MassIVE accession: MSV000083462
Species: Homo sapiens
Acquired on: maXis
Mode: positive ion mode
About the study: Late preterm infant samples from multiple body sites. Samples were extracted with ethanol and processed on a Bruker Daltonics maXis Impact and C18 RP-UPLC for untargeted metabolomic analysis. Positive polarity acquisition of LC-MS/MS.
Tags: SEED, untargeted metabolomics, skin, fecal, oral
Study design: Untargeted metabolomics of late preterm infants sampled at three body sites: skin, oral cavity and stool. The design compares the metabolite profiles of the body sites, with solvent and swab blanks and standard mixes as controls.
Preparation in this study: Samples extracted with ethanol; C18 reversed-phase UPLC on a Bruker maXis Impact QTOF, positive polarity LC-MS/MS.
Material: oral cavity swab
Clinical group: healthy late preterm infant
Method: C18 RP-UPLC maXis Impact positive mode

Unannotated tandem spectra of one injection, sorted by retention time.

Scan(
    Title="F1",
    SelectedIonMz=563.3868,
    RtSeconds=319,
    mass_to_charge=[97.1048, 125.0973, 139.0793, 143.0903, 149.0629, 153.0975, 163.1140, 171.1090, 189.1156, 193.1275, 201.1275, 227.1342, 245.1453, 251.1322, 261.1155, 262.1223, 267.1662, 285.0696, 317.0827, 323.1911, 337.1110, 351.1867, 351.2245, 353.1067, 353.1716, 353.2091, 371.1810, 373.1952, 415.2428, 419.2433, 447.2827, 505.3272, 525.1852, 560.3415, 561.3527, 563.3880],
    intensity=[7, 10, 7, 10, 7, 7, 7, 7, 13, 7, 7, 26, 8, 10, 18, 7, 9, 7, 7, 24, 14, 8, 12, 20, 14, 8, 8, 11, 26, 7, 9, 8, 8, 8, 67, 1000]
)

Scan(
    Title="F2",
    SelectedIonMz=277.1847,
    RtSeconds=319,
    mass_to_charge=[81.0721, 105.0336, 105.0749, 117.0717, 131.0905, 145.1065, 151.1153, 201.0494, 245.0740, 257.2696, 275.2838, 277.1836],
    intensity=[63, 53, 73, 53, 51, 74, 53, 57, 71, 71, 382, 1000]
)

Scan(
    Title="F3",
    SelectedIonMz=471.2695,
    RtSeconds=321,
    mass_to_charge=[97.1037, 111.0818, 123.0842, 125.0986, 133.1057, 135.0855, 135.1193, 143.0938, 145.1040, 147.0805, 149.0619, 149.0987, 155.1081, 163.1137, 181.1262, 189.1184, 209.1229, 227.1328, 233.0854, 234.0856, 245.0766, 245.1493, 261.1168, 262.1187, 285.0736, 301.1081, 453.2607, 469.1572, 469.2031, 469.2795],
    intensity=[43, 48, 59, 83, 61, 45, 45, 51, 54, 49, 65, 50, 42, 105, 49, 60, 66, 248, 231, 61, 43, 80, 1000, 133, 81, 43, 60, 216, 79, 48]
)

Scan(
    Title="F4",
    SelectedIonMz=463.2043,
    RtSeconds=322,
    mass_to_charge=[105.0369, 121.0682, 133.1055, 147.1202, 149.0633, 150.0654, 151.0761, 189.1161, 207.1072, 227.1299, 233.0838, 234.0834, 243.0897, 261.1147, 341.1686, 347.0711, 347.1188, 348.1227, 349.1281, 461.1771, 461.2292, 461.2617, 461.2918, 463.2041],
    intensity=[12, 6, 8, 6, 18, 6, 8, 7, 6, 6, 44, 11, 7, 10, 12, 9, 195, 35, 8, 7, 11, 18, 13, 1000]
)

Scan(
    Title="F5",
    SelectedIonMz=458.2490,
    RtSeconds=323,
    mass_to_charge=[97.1033, 105.0361, 106.0384, 109.1011, 123.0863, 123.1186, 125.0994, 133.1031, 135.1177, 143.0896, 147.1235, 149.0635, 150.0675, 159.0689, 163.0783, 163.1140, 164.0810, 171.1055, 173.0865, 193.0893, 215.0287, 217.1485, 227.1337, 233.0848, 243.0915, 245.1441, 253.1513, 255.1647, 261.1161, 263.0921, 273.1781, 291.1939, 347.1172, 365.1686, 401.2327, 455.2417],
    intensity=[78, 329, 42, 66, 36, 39, 116, 50, 39, 38, 55, 1000, 58, 130, 394, 42, 69, 70, 71, 91, 88, 51, 125, 131, 45, 102, 69, 95, 65, 38, 37, 40, 86, 53, 39, 62]
)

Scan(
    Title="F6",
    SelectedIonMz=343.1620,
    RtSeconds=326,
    mass_to_charge=[95.0894, 105.0367, 106.0385, 107.0874, 149.0620, 163.0797, 164.0842, 215.0282, 235.0291, 237.0665],
    intensity=[30, 1000, 101, 42, 35, 966, 85, 33, 38, 38]
)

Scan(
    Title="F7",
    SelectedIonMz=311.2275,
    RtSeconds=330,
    mass_to_charge=[79.0554, 91.0565, 93.0711, 105.0365, 107.0866, 109.1032, 119.0512, 119.0863, 131.0893, 137.1010, 139.1159, 147.0485, 149.0631, 155.1137, 215.0295, 275.2068],
    intensity=[30, 62, 48, 430, 32, 52, 123, 32, 44, 49, 35, 92, 1000, 36, 37, 43]
)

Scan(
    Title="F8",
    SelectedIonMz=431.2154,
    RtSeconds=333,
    mass_to_charge=[105.0365, 105.0710, 107.0872, 133.0674, 134.0705, 141.0984, 149.0636, 151.0777, 197.0179, 429.2874],
    intensity=[56, 45, 34, 1000, 89, 34, 42, 48, 34, 86]
)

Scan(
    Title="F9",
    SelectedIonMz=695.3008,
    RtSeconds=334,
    mass_to_charge=[131.0877, 133.1037, 149.0658, 169.1035, 195.1073, 253.1631, 254.1612, 263.0889, 335.1758, 337.1086, 351.2206, 353.2140, 359.1483, 365.1402, 366.1464, 371.2220, 373.2144, 379.2103, 381.1373, 381.2008, 381.2330, 383.2153, 385.1933, 395.1867, 455.2127, 515.2260, 569.2191, 575.2559, 576.2556, 635.2769, 636.2819, 692.4022, 693.2971, 693.3689, 693.4373, 695.3017],
    intensity=[62, 57, 50, 82, 48, 144, 48, 53, 52, 94, 150, 82, 52, 116, 52, 62, 55, 63, 99, 50, 61, 90, 62, 63, 73, 106, 99, 162, 72, 471, 192, 67, 51, 72, 98, 1000]
)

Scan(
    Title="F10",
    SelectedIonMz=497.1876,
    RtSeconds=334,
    mass_to_charge=[69.0740, 97.0669, 125.0999, 129.0551, 137.0975, 149.0623, 151.0747, 151.1235, 153.0920, 167.1106, 197.0152, 215.0261, 233.0827, 245.0734, 253.1622, 261.1143, 262.1156, 267.0576, 277.0735, 285.0711, 303.0354, 367.1873, 381.1000, 382.1083, 495.2688, 495.3063, 497.1870],
    intensity=[21, 26, 34, 50, 25, 66, 21, 21, 30, 21, 28, 50, 165, 27, 22, 284, 57, 63, 39, 54, 52, 28, 91, 28, 59, 47, 1000]
)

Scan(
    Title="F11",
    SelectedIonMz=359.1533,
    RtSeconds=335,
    mass_to_charge=[81.0719, 83.0876, 105.0353, 106.0395, 119.0883, 121.1038, 123.1171, 125.0970, 133.1022, 135.1169, 149.0618, 153.0963, 163.0783, 164.0822, 165.0932, 197.0186, 247.1015, 359.1539],
    intensity=[48, 54, 870, 73, 66, 67, 52, 82, 71, 54, 48, 49, 1000, 86, 48, 50, 51, 361]
)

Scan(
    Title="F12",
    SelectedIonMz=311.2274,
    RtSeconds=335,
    mass_to_charge=[81.0699, 91.0555, 95.0884, 105.0360, 105.0718, 107.0881, 109.1042, 111.0821, 117.0749, 119.0863, 121.0668, 123.0841, 127.1127, 131.0867, 135.1218, 137.0989, 145.1031, 147.0473, 149.0626, 149.0993, 151.1161, 165.0908, 193.1275, 197.0145, 215.0249, 291.2006, 309.2082],
    intensity=[33, 63, 49, 589, 101, 40, 73, 38, 50, 41, 40, 64, 35, 41, 65, 58, 55, 43, 1000, 40, 33, 35, 35, 71, 127, 103, 68]
)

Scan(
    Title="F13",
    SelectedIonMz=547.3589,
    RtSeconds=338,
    mass_to_charge=[97.1042, 123.0830, 125.0989, 143.1095, 171.1009, 189.1178, 209.0731, 215.0253, 217.1497, 227.1317, 233.0831, 267.1648, 293.2191, 307.1014, 335.2216, 337.1106, 338.1136, 339.0838, 339.1152, 359.2475, 369.2363, 387.2454, 529.3433, 545.3513],
    intensity=[43, 30, 141, 32, 32, 92, 31, 34, 67, 60, 202, 31, 36, 50, 75, 1000, 248, 32, 34, 46, 44, 75, 37, 187]
)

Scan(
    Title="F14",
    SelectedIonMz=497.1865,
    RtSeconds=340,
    mass_to_charge=[89.0590, 93.0731, 97.0661, 99.0452, 109.1041, 121.1050, 137.0975, 147.1193, 149.0620, 157.0882, 161.0651, 163.1147, 193.1239, 197.0158, 209.1205, 215.0275, 233.0818, 234.0832, 235.1348, 259.0978, 261.1137, 262.1173, 267.0570, 285.0705, 305.1039, 365.1551, 375.1461, 381.0467, 381.1022, 382.1020, 383.1092, 494.2979, 495.2530, 495.3004, 495.3502, 497.1863],
    intensity=[8, 12, 10, 9, 17, 8, 9, 9, 23, 14, 9, 15, 10, 12, 8, 27, 120, 19, 10, 9, 136, 21, 12, 25, 29, 9, 12, 10, 110, 27, 8, 8, 11, 32, 12, 1000]
)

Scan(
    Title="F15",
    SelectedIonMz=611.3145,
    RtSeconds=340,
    mass_to_charge=[105.0364, 125.0986, 131.0827, 149.0633, 163.0791, 189.1152, 197.0810, 209.1213, 211.0986, 213.1189, 221.1152, 223.1350, 227.1329, 261.1114, 263.0891, 267.1605, 285.0708, 295.1547, 337.1121, 355.1894, 365.1431, 366.1474, 367.1511, 367.1889, 399.0809, 417.0978, 423.2044, 424.2092, 433.2314, 437.2176, 438.2255, 549.2479, 553.2712, 609.2594, 609.3509, 611.3154],
    intensity=[32, 54, 23, 73, 37, 31, 46, 29, 78, 65, 31, 25, 37, 25, 31, 66, 46, 27, 99, 24, 91, 25, 26, 30, 62, 40, 195, 57, 26, 86, 38, 23, 31, 31, 93, 1000]
)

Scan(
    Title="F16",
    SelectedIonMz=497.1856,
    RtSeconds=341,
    mass_to_charge=[149.0608, 233.0828, 234.0862, 261.1151, 305.1060, 381.1007, 382.1044, 497.1862],
    intensity=[14, 299, 40, 38, 12, 306, 67, 1000]
)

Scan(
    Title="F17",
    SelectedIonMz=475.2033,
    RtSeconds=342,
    mass_to_charge=[105.0359, 149.0259, 149.0627, 150.0654, 163.0790, 193.0891, 257.1059, 261.1125, 361.1298, 473.3071],
    intensity=[185, 80, 1000, 107, 92, 43, 65, 39, 57, 52]
)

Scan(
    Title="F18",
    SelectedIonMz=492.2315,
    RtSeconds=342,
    mass_to_charge=[105.0357, 149.0275, 149.0622, 150.0656, 163.0782, 193.0905, 233.0825, 381.1002],
    intensity=[159, 43, 1000, 129, 63, 62, 301, 299]
)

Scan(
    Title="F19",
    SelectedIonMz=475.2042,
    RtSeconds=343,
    mass_to_charge=[105.0353, 117.0916, 149.0258, 149.0625, 150.0660, 161.0395, 163.0788, 164.0821, 223.0916, 257.1013, 261.1108, 262.1189, 267.1557, 295.1316, 355.1731, 361.1342, 415.1900, 429.3455, 473.2650],
    intensity=[246, 32, 159, 1000, 96, 59, 501, 90, 30, 73, 32, 44, 36, 36, 131, 81, 100, 41, 69]
)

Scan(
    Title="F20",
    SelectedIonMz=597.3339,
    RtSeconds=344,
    mass_to_charge=[107.0862, 125.0985, 149.0629, 151.1157, 153.0932, 165.0921, 171.1028, 183.1010, 189.1150, 211.0971, 227.1305, 233.0848, 285.0704, 301.1714, 319.1447, 319.1781, 337.1057, 351.1870, 351.2180, 370.2049, 371.2158, 387.2417, 388.2431, 397.2278, 407.0629, 409.2262, 410.2306, 415.2390, 425.1911, 437.2208, 438.2267, 594.3400, 594.4179, 595.2649, 595.3540, 597.3334],
    intensity=[12, 39, 16, 11, 18, 14, 19, 29, 35, 63, 66, 13, 15, 12, 17, 15, 14, 12, 18, 11, 17, 29, 13, 17, 71, 209, 51, 14, 17, 108, 18, 14, 12, 20, 200, 1000]
)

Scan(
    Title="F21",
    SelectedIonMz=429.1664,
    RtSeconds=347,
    mass_to_charge=[93.0725, 95.0508, 105.0342, 105.0731, 107.0883, 117.0727, 119.0871, 125.0987, 133.0667, 134.0697, 135.0807, 145.1023, 149.0261, 149.0626, 151.0767, 157.1028, 158.1090, 159.1163, 163.0798, 171.1196, 197.0169, 197.1202, 215.0254, 245.0747, 371.2185, 427.2722],
    intensity=[55, 50, 58, 46, 86, 48, 52, 54, 1000, 64, 75, 41, 38, 48, 55, 37, 37, 36, 37, 53, 64, 53, 111, 42, 45, 60]
)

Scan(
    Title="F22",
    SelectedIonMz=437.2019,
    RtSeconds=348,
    mass_to_charge=[91.0556, 119.0879, 135.0816, 149.0609, 149.0967, 215.0269, 227.0609, 233.1316, 245.1046, 251.1283, 303.1242, 369.1971, 435.2412, 435.2785, 437.1995],
    intensity=[17, 25, 13, 14, 15, 25, 12, 11, 15, 11, 19, 11, 41, 202, 1000]
)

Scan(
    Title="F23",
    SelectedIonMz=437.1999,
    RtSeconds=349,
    mass_to_charge=[105.0361, 119.0884, 121.1000, 123.0801, 135.0825, 166.0398, 215.0266, 233.1555, 245.0745, 261.0466, 263.0825, 303.1199, 369.2065, 434.2628, 435.2758, 437.1987],
    intensity=[38, 33, 18, 19, 24, 19, 20, 25, 18, 19, 25, 28, 34, 29, 197, 1000]
)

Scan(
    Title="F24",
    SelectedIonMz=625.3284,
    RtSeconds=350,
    mass_to_charge=[211.0979, 227.1311, 393.9753, 437.2202, 438.2243, 477.9947, 540.0123, 558.0258, 622.0362, 623.0402, 625.3260],
    intensity=[41, 37, 30, 151, 34, 46, 120, 48, 1000, 250, 555]
)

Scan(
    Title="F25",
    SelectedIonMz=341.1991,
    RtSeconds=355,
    mass_to_charge=[105.0349, 107.0879, 149.0599, 150.9834, 163.0779, 164.0816, 215.0266, 285.1343, 341.2000],
    intensity=[987, 33, 48, 31, 1000, 32, 37, 70, 353]
)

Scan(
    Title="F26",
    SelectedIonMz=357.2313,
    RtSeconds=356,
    mass_to_charge=[83.0860, 93.0734, 95.0858, 105.0352, 106.0394, 109.1048, 111.0819, 121.0301, 122.0328, 125.0966, 127.1153, 133.0660, 139.0748, 149.0623, 157.0886, 161.0596, 163.0777, 164.0812, 179.0737, 180.0740, 215.0267, 217.0776, 317.1706, 355.2826, 357.2330],
    intensity=[112, 43, 69, 924, 86, 53, 35, 644, 48, 36, 59, 50, 54, 119, 82, 46, 1000, 49, 451, 48, 55, 38, 66, 89, 89]
)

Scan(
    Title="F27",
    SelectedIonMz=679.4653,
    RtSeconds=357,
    mass_to_charge=[335.2239, 337.1085, 338.1125, 363.1234, 365.1386, 365.1971, 365.2333, 366.1437, 367.1478, 367.2135, 677.4481, 679.4670],
    intensity=[29, 275, 46, 37, 562, 19, 22, 139, 22, 39, 25, 1000]
)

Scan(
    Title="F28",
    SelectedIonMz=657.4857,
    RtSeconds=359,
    mass_to_charge=[117.0927, 125.0984, 143.1105, 149.0620, 153.0921, 161.0976, 175.1332, 189.1146, 227.1304, 245.1415, 281.1394, 337.1069, 338.1110, 339.1132, 340.1173, 341.1343, 341.1954, 347.1882, 351.1854, 353.2060, 369.1974, 371.0824, 371.2067, 389.0899, 397.2292, 398.2271, 415.2363, 451.0474, 469.0536, 469.2488, 470.2516, 619.2297, 620.2349, 621.3310, 637.2376, 639.3402],
    intensity=[253, 190, 85, 143, 114, 73, 101, 202, 639, 76, 74, 801, 989, 904, 648, 134, 238, 155, 76, 106, 125, 145, 104, 82, 152, 125, 152, 83, 474, 379, 87, 1000, 302, 96, 124, 107]
)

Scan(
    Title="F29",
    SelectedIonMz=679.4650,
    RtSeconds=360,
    mass_to_charge=[149.0606, 283.0294, 337.1075, 338.1109, 363.2204, 365.1392, 365.1953, 365.2333, 366.1428, 367.1486, 679.4650],
    intensity=[52, 48, 596, 126, 31, 1000, 46, 78, 251, 40, 318]
)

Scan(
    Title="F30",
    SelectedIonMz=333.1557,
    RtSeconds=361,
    mass_to_charge=[105.0349, 149.0615, 150.0650, 215.0248],
    intensity=[298, 1000, 109, 38]
)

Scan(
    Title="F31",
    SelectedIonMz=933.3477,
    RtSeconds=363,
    mass_to_charge=[469.0508, 619.2299, 620.2332, 621.2319, 637.2401, 638.2429],
    intensity=[86, 1000, 348, 110, 112, 38]
)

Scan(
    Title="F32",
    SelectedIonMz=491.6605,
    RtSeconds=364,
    mass_to_charge=[105.0348, 106.0384, 149.0614, 150.0645, 179.0034, 197.0141, 215.0248, 267.0568, 285.0675, 334.0999, 335.1022, 345.0677, 371.0842, 389.0939, 475.1111, 476.1148],
    intensity=[444, 34, 643, 71, 43, 76, 121, 62, 92, 1000, 125, 37, 130, 98, 274, 89]
)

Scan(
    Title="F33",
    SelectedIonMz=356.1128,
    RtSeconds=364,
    mass_to_charge=[105.0348, 149.0613, 150.0648, 179.0044, 197.0149, 215.0253, 285.0668, 311.0833],
    intensity=[440, 1000, 34, 31, 73, 115, 33, 52]
)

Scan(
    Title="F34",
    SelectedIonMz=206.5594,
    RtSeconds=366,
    mass_to_charge=[77.0405, 95.0510, 105.0361, 106.0400, 117.0027, 132.9744, 148.9880, 150.9863, 160.9922, 168.9976, 179.0027, 187.0050, 197.0143, 198.0174],
    intensity=[151, 317, 1000, 97, 36, 52, 41, 416, 168, 189, 318, 53, 670, 68]
)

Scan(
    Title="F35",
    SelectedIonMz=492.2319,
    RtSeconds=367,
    mass_to_charge=[105.0349, 106.0385, 149.0614, 150.0647, 179.0045, 197.0144, 215.0251, 267.0571, 285.0679, 334.1002, 335.1031, 345.0684, 371.0843, 389.0951, 475.1105, 476.1147],
    intensity=[419, 30, 673, 70, 34, 61, 115, 68, 106, 1000, 113, 35, 124, 90, 290, 80]
)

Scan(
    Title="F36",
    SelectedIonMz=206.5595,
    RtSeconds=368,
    mass_to_charge=[77.0408, 95.0502, 105.0364, 106.0426, 116.9993, 132.9731, 150.9857, 160.9944, 165.9946, 168.9967, 179.0025, 184.0054, 197.0139, 198.0187],
    intensity=[160, 247, 1000, 89, 34, 41, 305, 164, 34, 169, 303, 36, 539, 78]
)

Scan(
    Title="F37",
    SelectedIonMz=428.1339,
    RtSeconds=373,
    mass_to_charge=[89.0592, 99.0453, 105.0349, 106.0371, 107.0875, 111.0814, 125.0961, 127.0423, 145.0191, 149.0605, 160.9929, 163.0286, 179.0031, 181.0416, 197.0136, 215.0246, 245.0360, 263.0456, 267.0571, 271.0744, 272.0779, 283.0276, 285.0678, 289.0638, 314.9978, 315.0817, 337.1331, 367.0727],
    intensity=[51, 51, 915, 101, 48, 47, 43, 44, 74, 493, 68, 192, 110, 143, 137, 312, 113, 396, 240, 1000, 57, 143, 139, 116, 65, 74, 70, 44]
)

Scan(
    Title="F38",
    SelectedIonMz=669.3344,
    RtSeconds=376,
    mass_to_charge=[149.0607, 233.0803, 247.0856, 261.1028, 293.1370, 337.1068, 338.1109, 339.1139, 351.2121, 353.0930, 353.1576, 353.2034, 355.1856, 355.2185, 356.2247, 359.2221, 370.1946, 371.2125, 373.2286, 374.2325, 375.2322, 391.2397, 392.2439, 667.3196, 667.4189, 669.3350],
    intensity=[83, 71, 77, 55, 35, 818, 157, 30, 38, 60, 94, 49, 51, 235, 37, 41, 30, 204, 1000, 197, 36, 401, 41, 40, 31, 219]
)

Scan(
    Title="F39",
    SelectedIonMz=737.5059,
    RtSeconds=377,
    mass_to_charge=[149.0589, 175.0780, 227.1306, 289.1844, 337.1067, 338.1167, 365.1426, 421.2198, 422.2243, 423.2060, 423.2435, 424.2053, 427.2107, 445.2167, 674.3000, 734.3233, 734.4796, 735.3362, 735.4822, 737.5065],
    intensity=[9, 8, 9, 8, 26, 8, 10, 15, 9, 11, 9, 9, 17, 8, 41, 73, 8, 27, 21, 1000]
)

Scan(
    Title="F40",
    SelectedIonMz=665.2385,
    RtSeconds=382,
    mass_to_charge=[337.1061, 338.1099, 351.1220, 352.1255, 353.1288],
    intensity=[664, 119, 1000, 234, 36]
)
